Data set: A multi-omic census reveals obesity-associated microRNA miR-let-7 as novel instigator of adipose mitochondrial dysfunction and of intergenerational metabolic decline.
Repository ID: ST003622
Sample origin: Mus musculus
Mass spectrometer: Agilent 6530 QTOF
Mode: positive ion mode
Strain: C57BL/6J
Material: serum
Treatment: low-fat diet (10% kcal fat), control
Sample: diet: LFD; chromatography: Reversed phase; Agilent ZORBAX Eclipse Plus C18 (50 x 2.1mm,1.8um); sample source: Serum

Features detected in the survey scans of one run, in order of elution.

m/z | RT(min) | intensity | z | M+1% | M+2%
235.047 | 2.55 | 2.2e3 | - | - | -
133.088 | 2.55 | 1.8e3 | - | - | -
169.124 | 2.55 | 1.7e3 | - | - | -
249.028 | 2.55 | 1.1e3 | - | - | -
196.156 | 2.55 | 8.6e2 | - | - | -
152.099 | 2.56 | 3.4e3 | - | - | -
205.012 | 2.56 | 7.2e2 | - | - | -
61.039 | 2.57 | 1.1e3 | - | - | -
271.090 | 2.57 | 1.0e3 | - | - | -
90.008 | 2.57 | 9.4e2 | - | - | -
159.970 | 2.57 | 7.3e2 | - | - | -
59.060 | 2.57 | 6.9e2 | - | - | -
186.079 | 2.58 | 7.5e2 | - | - | -
142.961 | 2.59 | 1.3e3 | - | - | -
116.071 | 2.59 | 6.6e2 | - | - | -
169.047 | 2.59 | 2.6e3 | - | - | -
144.058 | 2.59 | 1.1e3 | - | - | -
167.011 | 2.60 | 1.4e3 | - | - | -
249.144 | 2.60 | 9.2e2 | - | - | -
115.076 | 2.60 | 7.3e2 | - | - | -
242.012 | 2.60 | 7.0e2 | - | - | -
159.001 | 2.60 | 1.0e3 | - | - | -
83.061 | 2.60 | 9.3e2 | - | - | -
230.099 | 2.60 | 9.2e2 | - | - | -
102.127 | 2.60 | 7.0e2 | - | - | -
101.073 | 2.61 | 8.9e2 | - | - | -
142.054 | 2.61 | 7.6e2 | - | - | -
203.055 | 2.61 | 1.1e3 | - | - | -
130.965 | 2.61 | 8.7e2 | - | - | -
85.029 | 2.61 | 6.7e2 | - | - | -
140.068 | 2.63 | 3.3e3 | - | - | -
140.965 | 2.63 | 8.4e2 | - | - | -
136.051 | 2.63 | 1.8e3 | - | - | -
152.027 | 2.63 | 7.1e2 | - | - | -
180.991 | 2.64 | 1.1e3 | - | - | -
204.121 | 2.64 | 8.7e2 | - | - | -
146.071 | 2.64 | 7.4e2 | - | - | -
131.932 | 2.65 | 8.9e2 | - | - | -
203.051 | 2.65 | 8.8e2 | - | - | -
90.009 | 2.65 | 8.0e2 | - | - | -
110.010 | 2.65 | 1.4e3 | - | - | -
156.043 | 2.66 | 1.5e3 | - | - | -
224.128 | 2.66 | 1.0e3 | - | - | -
183.988 | 2.66 | 1.1e3 | - | - | -
90.508 | 2.66 | 1.0e3 | - | - | -
257.970 | 2.66 | 7.4e2 | - | - | -
109.076 | 2.67 | 1.0e3 | - | - | -
146.075 | 2.67 | 8.5e2 | - | - | -
123.055 | 2.68 | 6.7e2 | - | - | -
182.087 | 2.68 | 7.1e2 | - | - | -
143.960 | 2.69 | 7.1e2 | - | - | -
59.060 | 2.69 | 7.0e2 | - | - | -
154.969 | 2.70 | 1.3e3 | - | - | -
142.056 | 2.70 | 1.0e3 | - | - | -
184.987 | 2.70 | 1.0e3 | - | - | -
419.315 | 2.70 | 7.7e2 | - | - | -
201.006 | 2.70 | 8.6e2 | - | - | -
43.055 | 2.71 | 3.9e3 | - | - | -
42.034 | 2.71 | 3.3e3 | - | - | -
61.065 | 2.71 | 2.0e3 | - | - | -
115.062 | 2.71 | 7.1e2 | - | - | -
204.124 | 2.71 | 6.7e2 | - | - | -
354.201 | 2.71 | 2.1e3 | - | - | -
102.090 | 2.71 | 9.9e2 | - | - | -
186.075 | 2.71 | 8.1e2 | - | - | -
56.943 | 2.71 | 8.1e2 | - | - | -
84.081 | 2.72 | 4.0e3 | - | - | -
159.067 | 2.72 | 9.9e2 | - | - | -
277.026 | 2.72 | 7.1e2 | - | - | -
290.161 | 2.73 | 2.5e3 | - | - | -
239.023 | 2.73 | 8.3e2 | - | - | -
198.000 | 2.73 | 8.2e2 | - | - | -
199.083 | 2.73 | 7.2e2 | - | - | -
221.092 | 2.73 | 1.5e3 | - | - | -
117.058 | 2.74 | 8.5e2 | - | - | -
195.995 | 2.74 | 1.4e3 | - | - | -
115.058 | 2.74 | 9.9e2 | - | - | -
263.077 | 2.74 | 8.4e2 | - | - | -
193.097 | 2.74 | 7.3e2 | - | - | -
159.002 | 2.75 | 1.1e3 | - | - | -
140.959 | 2.75 | 9.1e2 | - | - | -
133.054 | 2.75 | 7.1e2 | - | - | -
223.991 | 2.75 | 9.0e2 | - | - | -
136.051 | 2.76 | 8.5e2 | - | - | -
257.969 | 2.77 | 1.1e3 | - | - | -
98.984 | 2.78 | 1.7e3 | - | - | -
130.966 | 2.78 | 1.0e3 | - | - | -
230.097 | 2.78 | 8.3e2 | - | - | -
108.961 | 2.78 | 6.8e2 | - | - | -
167.013 | 2.79 | 1.5e3 | - | - | -
131.930 | 2.79 | 9.8e2 | - | - | -
142.053 | 2.79 | 8.3e2 | - | - | -
204.115 | 2.80 | 9.6e2 | - | - | -
136.049 | 2.80 | 8.5e2 | - | - | -
123.057 | 2.80 | 8.2e2 | - | - | -
194.118 | 2.80 | 9.7e2 | - | - | -
146.070 | 2.81 | 7.9e2 | - | - | -
148.095 | 2.82 | 8.8e2 | - | - | -
197.996 | 2.82 | 6.9e2 | - | - | -
149.986 | 2.82 | 9.7e2 | - | - | -
